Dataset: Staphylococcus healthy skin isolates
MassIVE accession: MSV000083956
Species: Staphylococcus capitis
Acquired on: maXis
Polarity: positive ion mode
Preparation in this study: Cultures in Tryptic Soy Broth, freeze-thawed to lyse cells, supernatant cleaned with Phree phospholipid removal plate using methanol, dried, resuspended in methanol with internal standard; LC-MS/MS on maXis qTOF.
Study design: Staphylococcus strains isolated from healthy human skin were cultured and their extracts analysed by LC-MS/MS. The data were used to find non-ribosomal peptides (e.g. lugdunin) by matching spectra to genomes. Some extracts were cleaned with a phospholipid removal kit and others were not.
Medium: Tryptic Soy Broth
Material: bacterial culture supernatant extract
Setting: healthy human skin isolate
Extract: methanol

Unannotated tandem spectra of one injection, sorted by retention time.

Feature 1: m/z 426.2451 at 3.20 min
| 质荷比 | 相对强度 |
| ----- | ----- |
| 116.0678 | 6 |
| 215.1382 | 14 |
| 229.1526 | 100 |
| 230.1567 | 18 |
| 236.1018 | 20 |
| 254.1120 | 20 |
| 264.0948 | 15 |
| 272.1281 | 7 |
| 349.1884 | 11 |
| 377.1781 | 19 |

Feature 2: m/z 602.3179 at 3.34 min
| 质荷比 | 相对强度 |
| ----- | ----- |
| 183.1496 | 22 |
| 211.1464 | 21 |
| 229.1548 | 100 |
| 230.1102 | 20 |
| 230.1526 | 20 |
| 245.1290 | 20 |
| 331.1620 | 26 |
| 342.2396 | 58 |
| 600.3400 | 43 |
| 602.3179 | 51 |

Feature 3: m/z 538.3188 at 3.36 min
| 质荷比 | 相对强度 |
| ----- | ----- |
| 169.1282 | 10 |
| 183.1476 | 11 |
| 200.1344 | 8 |
| 215.1380 | 100 |
| 216.1402 | 10 |
| 229.1576 | 15 |
| 244.1318 | 9 |
| 284.1248 | 8 |
| 328.2225 | 17 |
| 538.3177 | 18 |

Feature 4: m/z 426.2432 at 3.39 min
| 质荷比 | 相对强度 |
| ----- | ----- |
| 229.1529 | 100 |
| 230.1538 | 9 |
| 236.1020 | 10 |
| 247.1570 | 6 |
| 254.1106 | 8 |
| 265.1646 | 7 |
| 275.1447 | 5 |
| 293.1590 | 12 |
| 349.1840 | 6 |
| 377.1811 | 6 |

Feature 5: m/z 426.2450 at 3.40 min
| 质荷比 | 相对强度 |
| ----- | ----- |
| 120.0818 | 7 |
| 152.0809 | 8 |
| 229.1521 | 100 |
| 230.1559 | 21 |
| 236.1033 | 11 |
| 251.1470 | 6 |
| 254.1121 | 7 |
| 293.1545 | 16 |
| 349.1881 | 8 |
| 377.1820 | 9 |

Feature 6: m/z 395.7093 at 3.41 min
| 质荷比 | 相对强度 |
| ----- | ----- |
| 116.0720 | 11 |
| 183.1482 | 17 |
| 229.1165 | 21 |
| 229.1510 | 100 |
| 233.1302 | 15 |
| 237.1312 | 33 |
| 247.1435 | 14 |
| 261.1273 | 17 |
| 350.2101 | 19 |
| 376.1991 | 14 |

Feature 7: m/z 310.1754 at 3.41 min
| 质荷比 | 相对强度 |
| ----- | ----- |
| 84.0305 | 27 |
| 94.9755 | 22 |
| 120.0820 | 26 |
| 165.1085 | 19 |
| 176.1033 | 19 |
| 193.0966 | 31 |
| 199.1220 | 21 |
| 201.1218 | 32 |
| 230.1125 | 23 |
| 310.1708 | 100 |

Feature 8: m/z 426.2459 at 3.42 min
| 质荷比 | 相对强度 |
| ----- | ----- |
| 130.0629 | 14 |
| 169.1283 | 9 |
| 225.1370 | 9 |
| 229.1522 | 100 |
| 230.1566 | 16 |
| 263.1349 | 9 |
| 295.1385 | 15 |
| 298.1759 | 32 |
| 360.1888 | 14 |
| 397.2491 | 12 |

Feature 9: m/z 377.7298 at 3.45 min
| 质荷比 | 相对强度 |
| ----- | ----- |
| 116.0678 | 43 |
| 183.1461 | 13 |
| 229.1536 | 100 |
| 230.1560 | 13 |
| 263.1359 | 12 |
| 265.1590 | 13 |
| 282.1901 | 48 |
| 290.1371 | 30 |
| 344.1814 | 17 |
| 376.2186 | 18 |

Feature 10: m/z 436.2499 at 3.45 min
| 质荷比 | 相对强度 |
| ----- | ----- |
| 102.0580 | 35 |
| 118.0869 | 66 |
| 136.0754 | 35 |
| 189.1328 | 31 |
| 198.1010 | 31 |
| 217.1292 | 35 |
| 229.1524 | 100 |
| 245.1284 | 52 |
| 263.1166 | 36 |
| 344.1788 | 72 |

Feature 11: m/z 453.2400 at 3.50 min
| 质荷比 | 相对强度 |
| ----- | ----- |
| 116.0681 | 33 |
| 118.0860 | 48 |
| 120.0816 | 55 |
| 217.1318 | 51 |
| 219.1501 | 51 |
| 229.1166 | 69 |
| 245.1274 | 49 |
| 247.1420 | 65 |
| 318.1787 | 39 |
| 344.1790 | 100 |

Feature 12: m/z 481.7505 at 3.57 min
| 质荷比 | 相对强度 |
| ----- | ----- |
| 120.0819 | 100 |
| 171.1083 | 39 |
| 172.1161 | 27 |
| 217.1315 | 53 |
| 223.1062 | 58 |
| 224.1150 | 24 |
| 227.1029 | 31 |
| 229.1533 | 79 |
| 244.1385 | 28 |
| 245.1255 | 45 |

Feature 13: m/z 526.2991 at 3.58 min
| 质荷比 | 相对强度 |
| ----- | ----- |
| 215.1331 | 57 |
| 216.1391 | 14 |
| 217.1328 | 19 |
| 227.1523 | 27 |
| 229.1539 | 45 |
| 230.1135 | 15 |
| 263.1357 | 14 |
| 312.1681 | 21 |
| 395.2314 | 28 |
| 526.3050 | 100 |

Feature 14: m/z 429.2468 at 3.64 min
| 质荷比 | 相对强度 |
| ----- | ----- |
| 116.0680 | 13 |
| 172.0922 | 11 |
| 185.0720 | 12 |
| 227.1537 | 21 |
| 229.1550 | 100 |
| 296.0987 | 17 |
| 298.1736 | 43 |
| 299.1048 | 40 |
| 316.1645 | 21 |
| 429.2468 | 58 |

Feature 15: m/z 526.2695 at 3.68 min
| 质荷比 | 相对强度 |
| ----- | ----- |
| 116.0705 | 17 |
| 183.1499 | 13 |
| 215.1275 | 11 |
| 217.1348 | 23 |
| 229.1513 | 100 |
| 230.1543 | 22 |
| 245.1258 | 36 |
| 277.1458 | 14 |
| 305.1452 | 14 |
| 383.2331 | 39 |

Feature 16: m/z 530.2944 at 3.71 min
| 质荷比 | 相对强度 |
| ----- | ----- |
| 120.0800 | 11 |
| 195.1084 | 8 |
| 197.1293 | 10 |
| 205.0979 | 8 |
| 215.1383 | 29 |
| 225.1594 | 10 |
| 229.1531 | 100 |
| 230.1561 | 18 |
| 245.1099 | 19 |
| 391.2361 | 7 |

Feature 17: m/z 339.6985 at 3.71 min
| 质荷比 | 相对强度 |
| ----- | ----- |
| 86.0989 | 10 |
| 116.0726 | 100 |
| 117.0748 | 9 |
| 183.0909 | 8 |
| 185.1095 | 18 |
| 195.0930 | 11 |
| 212.1193 | 82 |
| 213.1237 | 10 |
| 223.0842 | 11 |
| 325.2049 | 15 |

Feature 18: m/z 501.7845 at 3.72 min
| 质荷比 | 相对强度 |
| ----- | ----- |
| 136.0766 | 19 |
| 185.1635 | 51 |
| 213.1586 | 56 |
| 217.1321 | 24 |
| 229.1530 | 97 |
| 230.1560 | 20 |
| 245.1282 | 27 |
| 286.1757 | 27 |
| 376.2232 | 19 |
| 383.2276 | 100 |

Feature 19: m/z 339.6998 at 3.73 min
| 质荷比 | 相对强度 |
| ----- | ----- |
| 116.0703 | 96 |
| 183.1531 | 7 |
| 185.1007 | 12 |
| 195.0908 | 12 |
| 212.1157 | 100 |
| 213.1185 | 14 |
| 240.1130 | 9 |
| 325.1509 | 6 |
| 325.1985 | 32 |
| 326.1993 | 15 |

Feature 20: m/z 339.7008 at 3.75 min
| 质荷比 | 相对强度 |
| ----- | ----- |
| 116.0722 | 100 |
| 185.1076 | 25 |
| 195.0873 | 24 |
| 212.1201 | 87 |
| 213.1197 | 23 |
| 223.0700 | 18 |
| 238.1128 | 14 |
| 280.1698 | 23 |
| 325.2039 | 27 |
| 326.2022 | 15 |

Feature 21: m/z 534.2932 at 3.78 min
| 质荷比 | 相对强度 |
| ----- | ----- |
| 118.0838 | 11 |
| 215.1323 | 21 |
| 218.1365 | 15 |
| 229.1531 | 52 |
| 230.1559 | 13 |
| 241.1499 | 13 |
| 245.1123 | 100 |
| 326.2128 | 13 |
| 344.1904 | 14 |
| 389.2207 | 15 |

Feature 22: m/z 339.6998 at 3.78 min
| 质荷比 | 相对强度 |
| ----- | ----- |
| 97.0735 | 12 |
| 116.0752 | 22 |
| 185.1065 | 18 |
| 211.0489 | 10 |
| 212.1170 | 100 |
| 215.0942 | 9 |
| 244.1220 | 14 |
| 325.1456 | 19 |
| 325.1958 | 30 |
| 329.1550 | 9 |

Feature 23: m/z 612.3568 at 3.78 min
| 质荷比 | 相对强度 |
| ----- | ----- |
| 183.1351 | 21 |
| 186.1278 | 20 |
| 216.1402 | 20 |
| 229.1545 | 87 |
| 230.1124 | 50 |
| 230.1602 | 36 |
| 245.1138 | 100 |
| 323.1518 | 23 |
| 326.2094 | 20 |
| 344.1806 | 50 |

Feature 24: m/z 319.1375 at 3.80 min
| 质荷比 | 相对强度 |
| ----- | ----- |
| 108.0429 | 5 |
| 111.0797 | 5 |
| 163.0581 | 9 |
| 213.1117 | 6 |
| 231.1176 | 22 |
| 233.1478 | 4 |
| 277.1263 | 26 |
| 278.1338 | 10 |
| 316.1603 | 5 |
| 319.1370 | 100 |

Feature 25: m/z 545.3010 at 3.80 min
| 质荷比 | 相对强度 |
| ----- | ----- |
| 116.0705 | 66 |
| 201.1231 | 37 |
| 218.1355 | 19 |
| 229.1531 | 100 |
| 230.1182 | 18 |
| 245.1211 | 20 |
| 286.1665 | 19 |
| 300.1862 | 23 |
| 326.1336 | 24 |
| 383.2318 | 40 |

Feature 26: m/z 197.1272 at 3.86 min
| 质荷比 | 相对强度 |
| ----- | ----- |
| 98.0592 | 11 |
| 169.0999 | 7 |
| 169.1321 | 43 |
| 197.1256 | 100 |

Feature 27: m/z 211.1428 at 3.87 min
| 质荷比 | 相对强度 |
| ----- | ----- |
| 86.0911 | 11 |
| 138.1097 | 13 |
| 155.0767 | 6 |
| 170.0612 | 9 |
| 180.1597 | 7 |
| 183.1496 | 20 |
| 195.0743 | 11 |
| 211.1409 | 100 |

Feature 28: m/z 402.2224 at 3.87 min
| 质荷比 | 相对强度 |
| ----- | ----- |
| 112.0976 | 23 |
| 116.0701 | 43 |
| 163.0391 | 21 |
| 225.1093 | 18 |
| 243.1374 | 100 |
| 244.1173 | 24 |
| 356.0342 | 20 |
| 385.0947 | 23 |
| 400.2834 | 23 |
| 402.2225 | 94 |

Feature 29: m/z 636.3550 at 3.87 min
| 质荷比 | 相对强度 |
| ----- | ----- |
| 166.0842 | 100 |
| 171.1481 | 56 |
| 199.1439 | 72 |
| 229.1540 | 72 |
| 244.1287 | 39 |
| 245.1222 | 43 |
| 342.1810 | 40 |
| 455.2652 | 38 |
| 491.2368 | 65 |
| 583.3246 | 50 |

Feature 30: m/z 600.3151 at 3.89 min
| 质荷比 | 相对强度 |
| ----- | ----- |
| 116.0729 | 44 |
| 229.1544 | 100 |
| 230.1083 | 71 |
| 247.1152 | 90 |
| 263.1390 | 46 |
| 275.1142 | 62 |
| 326.2003 | 57 |
| 360.1880 | 67 |
| 372.1613 | 67 |
| 485.2457 | 90 |

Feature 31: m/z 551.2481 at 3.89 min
| 质荷比 | 相对强度 |
| ----- | ----- |
| 217.1322 | 35 |
| 229.1460 | 58 |
| 230.1114 | 56 |
| 244.1302 | 28 |
| 245.1156 | 32 |
| 291.1314 | 22 |
| 325.1792 | 33 |
| 326.2095 | 54 |
| 438.1635 | 37 |
| 551.2438 | 100 |

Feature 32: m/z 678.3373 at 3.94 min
| 质荷比 | 相对强度 |
| ----- | ----- |
| 183.1473 | 36 |
| 211.1426 | 31 |
| 229.1502 | 23 |
| 240.0464 | 20 |
| 258.0627 | 49 |
| 325.1379 | 100 |
| 326.1396 | 22 |
| 326.2100 | 27 |
| 353.1357 | 48 |
| 678.3331 | 74 |

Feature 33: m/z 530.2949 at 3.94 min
| 质荷比 | 相对强度 |
| ----- | ----- |
| 116.0677 | 16 |
| 127.0846 | 16 |
| 155.0799 | 14 |
| 183.1530 | 26 |
| 215.1432 | 15 |
| 227.1156 | 14 |
| 229.1496 | 100 |
| 283.1060 | 18 |
| 376.2169 | 13 |
| 530.2944 | 65 |

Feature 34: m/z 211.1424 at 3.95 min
| 质荷比 | 相对强度 |
| ----- | ----- |
| 86.0979 | 8 |
| 98.0573 | 8 |
| 106.0394 | 11 |
| 167.0394 | 3 |
| 183.1362 | 9 |
| 209.1300 | 11 |
| 211.1409 | 100 |

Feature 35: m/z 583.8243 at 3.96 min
| 质荷比 | 相对强度 |
| ----- | ----- |
| 213.1549 | 30 |
| 217.1313 | 29 |
| 227.0987 | 43 |
| 229.1456 | 34 |
| 241.1539 | 47 |
| 245.1245 | 24 |
| 342.1725 | 20 |
| 344.1758 | 100 |
| 360.1881 | 20 |
| 455.2609 | 21 |

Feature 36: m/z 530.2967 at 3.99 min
| 质荷比 | 相对强度 |
| ----- | ----- |
| 183.1422 | 16 |
| 227.1264 | 17 |
| 229.1540 | 100 |
| 244.1225 | 16 |
| 255.1144 | 14 |
| 283.1097 | 16 |
| 303.1717 | 13 |
| 393.1802 | 13 |
| 511.2540 | 15 |
| 530.2993 | 25 |

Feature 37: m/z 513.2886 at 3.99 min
| 质荷比 | 相对强度 |
| ----- | ----- |
| 84.0447 | 24 |
| 171.1446 | 27 |
| 199.1402 | 37 |
| 209.1290 | 25 |
| 227.1028 | 25 |
| 229.1518 | 100 |
| 245.0658 | 22 |
| 245.1139 | 73 |
| 255.1114 | 53 |
| 342.1700 | 23 |

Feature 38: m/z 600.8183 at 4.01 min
| 质荷比 | 相对强度 |
| ----- | ----- |
| 116.0711 | 38 |
| 183.1455 | 26 |
| 211.1464 | 29 |
| 229.1518 | 100 |
| 230.1117 | 56 |
| 383.2218 | 56 |
| 384.2172 | 19 |
| 399.1949 | 23 |
| 411.2206 | 40 |
| 600.8203 | 26 |

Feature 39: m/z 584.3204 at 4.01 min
| 质荷比 | 相对强度 |
| ----- | ----- |
| 183.1510 | 45 |
| 211.1442 | 59 |
| 229.1551 | 29 |
| 231.1243 | 52 |
| 259.0945 | 22 |
| 259.1142 | 28 |
| 326.2049 | 100 |
| 360.1803 | 22 |
| 469.2588 | 36 |
| 584.3188 | 29 |

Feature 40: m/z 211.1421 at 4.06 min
| 质荷比 | 相对强度 |
| ----- | ----- |
| 80.9893 | 15 |
| 98.0655 | 19 |
| 142.0655 | 7 |
| 170.0860 | 9 |
| 183.0960 | 22 |
| 183.1472 | 28 |
| 211.1385 | 100 |

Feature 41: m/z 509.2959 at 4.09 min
| 质荷比 | 相对强度 |
| ----- | ----- |
| 116.0710 | 66 |
| 229.1394 | 24 |
| 229.1645 | 43 |
| 281.1471 | 100 |
| 283.1085 | 34 |
| 326.2063 | 49 |
| 366.2387 | 22 |
| 394.2299 | 78 |
| 395.2431 | 28 |
| 509.3031 | 26 |

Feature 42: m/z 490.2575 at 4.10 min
| 质荷比 | 相对强度 |
| ----- | ----- |
| 165.0530 | 7 |
| 185.0772 | 6 |
| 223.1113 | 6 |
| 229.1549 | 100 |
| 230.1566 | 10 |
| 251.1419 | 7 |
| 261.1079 | 7 |
| 359.1548 | 16 |
| 360.1627 | 6 |
| 368.2296 | 6 |

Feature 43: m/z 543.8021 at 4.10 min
| 质荷比 | 相对强度 |
| ----- | ----- |
| 116.0718 | 100 |
| 117.0783 | 10 |
| 120.0533 | 21 |
| 217.1349 | 11 |
| 229.1523 | 40 |
| 233.1395 | 17 |
| 255.1062 | 10 |
| 261.1310 | 17 |
| 365.1459 | 13 |
| 376.2321 | 13 |

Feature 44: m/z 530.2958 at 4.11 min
| 质荷比 | 相对强度 |
| ----- | ----- |
| 116.0717 | 20 |
| 169.1300 | 7 |
| 229.1009 | 10 |
| 229.1538 | 100 |
| 244.1281 | 9 |
| 246.1704 | 9 |
| 302.1453 | 9 |
| 378.6865 | 9 |
| 389.1892 | 7 |
| 528.2723 | 8 |

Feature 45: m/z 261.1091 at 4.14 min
| 质荷比 | 相对强度 |
| ----- | ----- |
| 216.1320 | 12 |
| 237.1299 | 6 |
| 261.1071 | 100 |

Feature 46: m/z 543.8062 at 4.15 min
| 质荷比 | 相对强度 |
| ----- | ----- |
| 116.0701 | 100 |
| 117.0736 | 15 |
| 166.0885 | 19 |
| 173.1220 | 14 |
| 213.0943 | 19 |
| 229.1480 | 41 |
| 235.1408 | 15 |
| 326.2094 | 22 |
| 341.1929 | 16 |
| 408.1982 | 15 |

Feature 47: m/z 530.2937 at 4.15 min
| 质荷比 | 相对强度 |
| ----- | ----- |
| 86.0898 | 16 |
| 121.0778 | 14 |
| 155.0802 | 32 |
| 200.1443 | 18 |
| 227.1188 | 21 |
| 229.1508 | 100 |
| 257.1504 | 17 |
| 372.2106 | 20 |
| 474.2556 | 15 |
| 530.2893 | 65 |

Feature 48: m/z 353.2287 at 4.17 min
| 质荷比 | 相对强度 |
| ----- | ----- |
| 209.0847 | 12 |
| 215.0966 | 11 |
| 239.1710 | 12 |
| 252.1594 | 17 |
| 292.0329 | 11 |
| 311.0926 | 11 |
| 324.1381 | 16 |
| 332.1247 | 11 |
| 351.2048 | 15 |
| 353.2277 | 100 |

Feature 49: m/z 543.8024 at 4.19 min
| 质荷比 | 相对强度 |
| ----- | ----- |
| 116.0716 | 100 |
| 183.1493 | 8 |
| 211.1404 | 9 |
| 229.1536 | 38 |
| 233.1310 | 15 |
| 234.1369 | 7 |
| 245.1077 | 6 |
| 261.1273 | 12 |
| 358.1876 | 12 |
| 386.1747 | 7 |

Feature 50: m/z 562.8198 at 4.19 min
| 质荷比 | 相对强度 |
| ----- | ----- |
| 199.1061 | 32 |
| 199.1451 | 28 |
| 229.1157 | 21 |
| 229.1461 | 39 |
| 230.1731 | 23 |
| 245.1237 | 31 |
| 344.1777 | 100 |
| 345.1812 | 36 |
| 391.1983 | 20 |
| 472.2337 | 26 |

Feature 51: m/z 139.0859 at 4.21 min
| 质荷比 | 相对强度 |
| ----- | ----- |
| 109.0624 | 19 |
| 109.0767 | 12 |
| 121.0759 | 44 |
| 139.0835 | 100 |

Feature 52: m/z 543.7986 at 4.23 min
| 质荷比 | 相对强度 |
| ----- | ----- |
| 116.0673 | 100 |
| 172.0626 | 14 |
| 229.1248 | 14 |
| 229.1515 | 87 |
| 230.1551 | 13 |
| 244.1276 | 19 |
| 277.1541 | 14 |
| 361.1820 | 13 |
| 477.2605 | 15 |
| 542.2518 | 21 |

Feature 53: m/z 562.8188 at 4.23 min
| 质荷比 | 相对强度 |
| ----- | ----- |
| 171.1438 | 43 |
| 193.0952 | 61 |
| 199.1086 | 63 |
| 221.0970 | 47 |
| 229.1565 | 100 |
| 230.1142 | 93 |
| 245.1091 | 55 |
| 245.1298 | 77 |
| 296.1933 | 40 |
| 344.1798 | 79 |

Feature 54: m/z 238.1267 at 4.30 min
| 质荷比 | 相对强度 |
| ----- | ----- |
| 105.0375 | 10 |
| 115.0752 | 8 |
| 140.1355 | 9 |
| 159.0778 | 13 |
| 159.1074 | 9 |
| 163.0707 | 10 |
| 181.0996 | 7 |
| 196.0939 | 7 |
| 213.9456 | 6 |
| 238.1233 | 100 |

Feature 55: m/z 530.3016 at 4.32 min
| 质荷比 | 相对强度 |
| ----- | ----- |
| 120.0667 | 23 |
| 131.0472 | 20 |
| 155.0869 | 24 |
| 229.1514 | 100 |
| 286.1647 | 24 |
| 297.1658 | 21 |
| 338.1908 | 24 |
| 345.1951 | 24 |
| 354.2281 | 22 |
| 530.2965 | 55 |

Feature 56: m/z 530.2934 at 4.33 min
| 质荷比 | 相对强度 |
| ----- | ----- |
| 116.0673 | 20 |
| 200.0685 | 20 |
| 217.1276 | 13 |
| 229.1510 | 100 |
| 252.1293 | 18 |
| 267.1324 | 15 |
| 271.1436 | 22 |
| 292.1780 | 14 |
| 299.1384 | 17 |
| 530.2973 | 49 |

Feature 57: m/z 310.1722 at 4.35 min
| 质荷比 | 相对强度 |
| ----- | ----- |
| 99.1108 | 16 |
| 109.0972 | 16 |
| 135.1208 | 19 |
| 170.0551 | 15 |
| 192.0803 | 47 |
| 193.1006 | 31 |
| 203.1078 | 20 |
| 264.1453 | 17 |
| 264.1693 | 66 |
| 310.1754 | 100 |

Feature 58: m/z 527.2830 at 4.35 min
| 质荷比 | 相对强度 |
| ----- | ----- |
| 172.0702 | 15 |
| 200.0688 | 89 |
| 227.1143 | 21 |
| 229.1569 | 100 |
| 243.1130 | 14 |
| 245.1210 | 15 |
| 271.1403 | 19 |
| 273.1320 | 15 |
| 299.1425 | 64 |
| 300.1496 | 14 |

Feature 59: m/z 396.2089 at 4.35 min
| 质荷比 | 相对强度 |
| ----- | ----- |
| 116.0736 | 35 |
| 158.1602 | 22 |
| 168.0796 | 25 |
| 229.1550 | 100 |
| 230.1605 | 25 |
| 237.1279 | 26 |
| 294.1312 | 31 |
| 325.1327 | 55 |
| 325.1508 | 45 |
| 353.1341 | 24 |

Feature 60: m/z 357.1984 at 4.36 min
| 质荷比 | 相对强度 |
| ----- | ----- |
| 116.0763 | 22 |
| 168.0684 | 20 |
| 229.1505 | 21 |
| 230.0677 | 26 |
| 239.1651 | 21 |
| 252.1167 | 25 |
| 293.1115 | 22 |
| 310.1180 | 100 |
| 334.1734 | 21 |
| 338.1082 | 69 |

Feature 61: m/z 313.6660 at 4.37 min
| 质荷比 | 相对强度 |
| ----- | ----- |
| 116.0719 | 100 |
| 175.0505 | 9 |
| 183.1476 | 9 |
| 205.0696 | 9 |
| 206.0584 | 15 |
| 231.1272 | 10 |
| 273.1336 | 53 |
| 274.1348 | 12 |
| 301.1284 | 43 |
| 302.1260 | 11 |

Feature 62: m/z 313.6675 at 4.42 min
| 质荷比 | 相对强度 |
| ----- | ----- |
| 86.0653 | 16 |
| 116.0719 | 100 |
| 143.0876 | 12 |
| 229.1534 | 12 |
| 231.1198 | 18 |
| 273.1325 | 53 |
| 274.1316 | 13 |
| 301.0899 | 12 |
| 301.1318 | 69 |
| 302.1305 | 19 |

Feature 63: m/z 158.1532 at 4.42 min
| 质荷比 | 相对强度 |
| ----- | ----- |
| 157.0663 | 16 |
| 158.0567 | 57 |
| 158.0947 | 23 |
| 158.1515 | 100 |

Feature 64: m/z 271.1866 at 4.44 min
| 质荷比 | 相对强度 |
| ----- | ----- |
| 97.1023 | 14 |
| 207.1953 | 17 |
| 215.0240 | 12 |
| 253.1060 | 18 |
| 253.1723 | 29 |
| 271.1858 | 100 |

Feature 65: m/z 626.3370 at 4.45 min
| 质荷比 | 相对强度 |
| ----- | ----- |
| 207.0597 | 29 |
| 211.1454 | 28 |
| 229.1543 | 40 |
| 244.1242 | 35 |
| 245.0914 | 32 |
| 326.2088 | 100 |
| 444.2470 | 28 |
| 623.0298 | 43 |
| 624.0379 | 30 |
| 626.3318 | 32 |

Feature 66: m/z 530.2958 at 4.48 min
| 质荷比 | 相对强度 |
| ----- | ----- |
| 217.1394 | 26 |
| 229.1531 | 100 |
| 283.1057 | 36 |
| 295.1083 | 27 |
| 350.1234 | 24 |
| 376.2353 | 21 |
| 387.2025 | 24 |
| 512.2590 | 30 |
| 527.3418 | 25 |
| 530.2978 | 66 |

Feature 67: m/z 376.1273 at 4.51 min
| 质荷比 | 相对强度 |
| ----- | ----- |
| 113.0957 | 24 |
| 120.0799 | 21 |
| 167.0601 | 24 |
| 169.0738 | 22 |
| 186.0627 | 21 |
| 229.1468 | 22 |
| 230.9955 | 21 |
| 330.1258 | 100 |
| 357.2415 | 23 |
| 376.1292 | 73 |

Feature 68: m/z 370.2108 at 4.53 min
| 质荷比 | 相对强度 |
| ----- | ----- |
| 178.0616 | 10 |
| 183.1449 | 16 |
| 188.0494 | 7 |
| 206.0502 | 6 |
| 211.1507 | 9 |
| 229.1531 | 100 |
| 230.1509 | 11 |
| 273.1335 | 81 |
| 274.1356 | 14 |
| 301.1260 | 53 |

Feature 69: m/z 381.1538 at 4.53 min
| 质荷比 | 相对强度 |
| ----- | ----- |
| 86.1005 | 12 |
| 105.0346 | 20 |
| 132.0892 | 13 |
| 169.1001 | 14 |
| 177.1344 | 11 |
| 232.1287 | 14 |
| 268.0486 | 11 |
| 273.1347 | 37 |
| 295.1110 | 12 |
| 381.1571 | 100 |

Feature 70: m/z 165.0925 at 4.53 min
| 质荷比 | 相对强度 |
| ----- | ----- |
| 84.9607 | 18 |
| 120.0810 | 21 |
| 121.0975 | 16 |
| 123.0429 | 22 |
| 125.9930 | 19 |
| 165.0907 | 100 |

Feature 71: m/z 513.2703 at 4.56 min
| 质荷比 | 相对强度 |
| ----- | ----- |
| 120.0783 | 18 |
| 171.1432 | 22 |
| 198.0866 | 13 |
| 199.1455 | 14 |
| 213.1273 | 20 |
| 217.1331 | 14 |
| 229.1585 | 19 |
| 245.0792 | 13 |
| 245.1109 | 100 |
| 246.0904 | 14 |

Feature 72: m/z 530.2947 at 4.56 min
| 质荷比 | 相对强度 |
| ----- | ----- |
| 116.1091 | 23 |
| 155.0863 | 25 |
| 229.1479 | 100 |
| 238.1136 | 21 |
| 248.0645 | 20 |
| 256.1806 | 30 |
| 275.1765 | 25 |
| 301.1161 | 21 |
| 489.2961 | 22 |
| 530.2957 | 46 |

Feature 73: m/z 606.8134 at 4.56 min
| 质荷比 | 相对强度 |
| ----- | ----- |
| 181.0985 | 47 |
| 229.1526 | 39 |
| 230.1101 | 100 |
| 231.1212 | 38 |
| 263.1226 | 40 |
| 308.1232 | 33 |
| 333.0858 | 43 |
| 337.2264 | 67 |
| 378.6912 | 36 |
| 605.3015 | 59 |

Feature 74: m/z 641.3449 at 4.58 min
| 质荷比 | 相对强度 |
| ----- | ----- |
| 227.1015 | 20 |
| 229.1312 | 18 |
| 229.1568 | 18 |
| 310.1906 | 21 |
| 342.1748 | 34 |
| 344.1850 | 100 |
| 345.1890 | 32 |
| 358.2073 | 18 |
| 455.2625 | 14 |
| 583.3175 | 21 |

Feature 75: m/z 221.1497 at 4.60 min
| 质荷比 | 相对强度 |
| ----- | ----- |
| 95.0879 | 18 |
| 151.0745 | 14 |
| 177.1535 | 6 |
| 180.1329 | 12 |
| 221.1472 | 100 |

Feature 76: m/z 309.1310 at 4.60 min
| 质荷比 | 相对强度 |
| ----- | ----- |
| 104.0563 | 61 |
| 116.0681 | 100 |
| 226.1556 | 43 |
| 226.1723 | 52 |
| 237.0947 | 39 |
| 262.1023 | 45 |
| 270.0036 | 58 |
| 293.2242 | 47 |
| 301.9922 | 41 |
| 307.2045 | 64 |

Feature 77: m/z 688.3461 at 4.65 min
| 质荷比 | 相对强度 |
| ----- | ----- |
| 211.1452 | 73 |
| 222.0642 | 43 |
| 240.0709 | 32 |
| 268.0683 | 38 |
| 326.1989 | 87 |
| 327.2093 | 34 |
| 335.1426 | 100 |
| 336.1409 | 33 |
| 344.1898 | 31 |
| 363.1498 | 96 |

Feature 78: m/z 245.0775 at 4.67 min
| 质荷比 | 相对强度 |
| ----- | ----- |
| 119.0916 | 3 |
| 120.0801 | 6 |
| 172.1013 | 4 |
| 189.0605 | 3 |
| 198.1448 | 3 |
| 245.0777 | 100 |

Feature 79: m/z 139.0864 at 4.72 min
| 质荷比 | 相对强度 |
| ----- | ----- |
| 96.0632 | 4 |
| 97.0643 | 6 |
| 97.0877 | 3 |
| 97.9913 | 7 |
| 109.0773 | 12 |
| 120.0439 | 5 |
| 121.0711 | 7 |
| 123.0616 | 3 |
| 130.9846 | 3 |
| 139.0833 | 100 |

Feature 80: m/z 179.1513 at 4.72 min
| 质荷比 | 相对强度 |
| ----- | ----- |
| 120.0854 | 6 |
| 121.0726 | 6 |
| 121.0980 | 9 |
| 123.0905 | 12 |
| 177.1499 | 2 |
| 179.1526 | 100 |

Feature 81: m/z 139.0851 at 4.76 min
| 质荷比 | 相对强度 |
| ----- | ----- |
| 109.0766 | 4 |
| 110.0706 | 11 |
| 121.0723 | 8 |
| 122.0789 | 10 |
| 139.0844 | 100 |

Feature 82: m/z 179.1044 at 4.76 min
| 质荷比 | 相对强度 |
| ----- | ----- |
| 172.9548 | 12 |
| 177.0801 | 16 |
| 179.1043 | 100 |

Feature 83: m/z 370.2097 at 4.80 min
| 质荷比 | 相对强度 |
| ----- | ----- |
| 132.1000 | 8 |
| 183.1458 | 6 |
| 188.0436 | 5 |
| 211.1459 | 7 |
| 229.1525 | 100 |
| 230.1499 | 9 |
| 273.1340 | 38 |
| 274.1364 | 4 |
| 301.1301 | 30 |
| 302.1236 | 7 |

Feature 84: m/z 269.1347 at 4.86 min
| 质荷比 | 相对强度 |
| ----- | ----- |
| 183.0184 | 5 |
| 197.1894 | 5 |
| 210.0722 | 5 |
| 211.1484 | 10 |
| 211.9414 | 6 |
| 241.1450 | 6 |
| 248.0419 | 4 |
| 253.0392 | 6 |
| 267.1036 | 5 |
| 269.1357 | 100 |

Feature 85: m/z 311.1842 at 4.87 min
| 质荷比 | 相对强度 |
| ----- | ----- |
| 209.1100 | 58 |
| 237.1111 | 100 |
| 238.0954 | 9 |
| 255.0816 | 10 |
| 255.1193 | 47 |
| 256.1202 | 21 |
| 271.2625 | 11 |
| 293.1523 | 17 |
| 293.1764 | 17 |
| 295.2370 | 11 |

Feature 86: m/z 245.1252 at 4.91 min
| 质荷比 | 相对强度 |
| ----- | ----- |
| 188.0547 | 60 |
| 211.1373 | 100 |
| 221.0371 | 45 |
| 240.0511 | 64 |

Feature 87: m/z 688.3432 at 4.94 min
| 质荷比 | 相对强度 |
| ----- | ----- |
| 183.1466 | 34 |
| 211.1440 | 23 |
| 268.0699 | 35 |
| 269.0746 | 17 |
| 326.2073 | 100 |
| 335.1485 | 54 |
| 336.1534 | 16 |
| 363.1487 | 42 |
| 573.2827 | 33 |
| 688.3534 | 20 |

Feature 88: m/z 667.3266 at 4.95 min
| 质荷比 | 相对强度 |
| ----- | ----- |
| 168.0590 | 4 |
| 264.1116 | 49 |
| 265.1106 | 8 |
| 292.1066 | 100 |
| 293.1091 | 20 |

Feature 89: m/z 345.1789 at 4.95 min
| 质荷比 | 相对强度 |
| ----- | ----- |
| 105.0348 | 9 |
| 116.0709 | 100 |
| 183.1505 | 9 |
| 211.1448 | 9 |
| 250.0634 | 16 |
| 268.0714 | 38 |
| 269.0790 | 12 |
| 335.1523 | 48 |
| 336.1199 | 9 |
| 336.1500 | 10 |

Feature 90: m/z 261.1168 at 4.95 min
| 质荷比 | 相对强度 |
| ----- | ----- |
| 132.0980 | 13 |
| 201.0946 | 9 |
| 213.1863 | 8 |
| 261.1151 | 100 |

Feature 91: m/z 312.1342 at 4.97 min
| 质荷比 | 相对强度 |
| ----- | ----- |
| 109.0686 | 20 |
| 124.0505 | 21 |
| 167.0654 | 28 |
| 185.0732 | 15 |
| 215.1658 | 18 |
| 237.1078 | 15 |
| 248.1104 | 19 |
| 266.1251 | 50 |
| 277.2133 | 16 |
| 312.1297 | 100 |

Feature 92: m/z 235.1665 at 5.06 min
| 质荷比 | 相对强度 |
| ----- | ----- |
| 217.1577 | 12 |
| 230.8826 | 8 |
| 230.9078 | 15 |
| 235.1651 | 100 |

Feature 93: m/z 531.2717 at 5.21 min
| 质荷比 | 相对强度 |
| ----- | ----- |
| 118.0852 | 4 |
| 119.0849 | 100 |
| 120.0875 | 7 |
| 133.0636 | 15 |
| 263.1261 | 17 |
| 397.1969 | 7 |
| 531.2737 | 22 |

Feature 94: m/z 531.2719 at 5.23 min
| 质荷比 | 相对强度 |
| ----- | ----- |
| 111.0424 | 13 |
| 119.0837 | 100 |
| 173.1327 | 14 |
| 217.0705 | 14 |
| 229.1600 | 28 |
| 271.9630 | 15 |
| 272.9394 | 14 |
| 368.9593 | 25 |
| 506.2935 | 14 |
| 531.2649 | 21 |

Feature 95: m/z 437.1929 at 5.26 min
| 质荷比 | 相对强度 |
| ----- | ----- |
| 165.0811 | 9 |
| 203.0885 | 20 |
| 205.1912 | 10 |
| 221.0933 | 8 |
| 285.0490 | 8 |
| 350.9589 | 8 |
| 361.2162 | 12 |
| 412.1946 | 11 |
| 413.0241 | 9 |
| 437.1909 | 100 |

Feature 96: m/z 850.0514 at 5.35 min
| 质荷比 | 相对强度 |
| ----- | ----- |
| 227.9252 | 17 |
| 246.9293 | 12 |
| 253.2222 | 10 |
| 339.9277 | 18 |
| 359.9352 | 11 |
| 675.9810 | 26 |
| 807.8849 | 14 |
| 808.0040 | 100 |
| 808.9976 | 30 |
| 850.0570 | 24 |

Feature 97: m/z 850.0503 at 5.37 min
| 质荷比 | 相对强度 |
| ----- | ----- |
| 245.9347 | 16 |
| 285.9769 | 8 |
| 411.8919 | 8 |
| 543.9489 | 11 |
| 583.9669 | 12 |
| 675.9941 | 13 |
| 807.8968 | 10 |
| 808.0029 | 100 |
| 808.9951 | 23 |
| 850.0533 | 32 |

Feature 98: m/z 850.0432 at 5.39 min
| 质荷比 | 相对强度 |
| ----- | ----- |
| 328.9688 | 10 |
| 437.1824 | 11 |
| 439.9518 | 10 |
| 502.0163 | 10 |
| 543.9653 | 14 |
| 675.9806 | 19 |
| 807.8939 | 14 |
| 808.0045 | 100 |
| 809.0304 | 22 |
| 850.0508 | 31 |

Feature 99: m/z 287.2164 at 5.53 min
| 质荷比 | 相对强度 |
| ----- | ----- |
| 80.0551 | 54 |
| 110.0612 | 81 |
| 123.0987 | 68 |
| 131.0748 | 73 |
| 149.1307 | 82 |
| 175.1403 | 84 |
| 179.0026 | 78 |
| 243.2351 | 70 |
| 269.1398 | 100 |
| 277.0144 | 66 |

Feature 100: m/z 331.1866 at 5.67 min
| 质荷比 | 相对强度 |
| ----- | ----- |
| 179.0960 | 11 |
| 215.1124 | 14 |
| 220.0997 | 14 |
| 222.0410 | 9 |
| 223.1916 | 7 |
| 267.2336 | 10 |
| 276.1420 | 9 |
| 311.1973 | 8 |
| 313.2283 | 11 |
| 331.1883 | 100 |
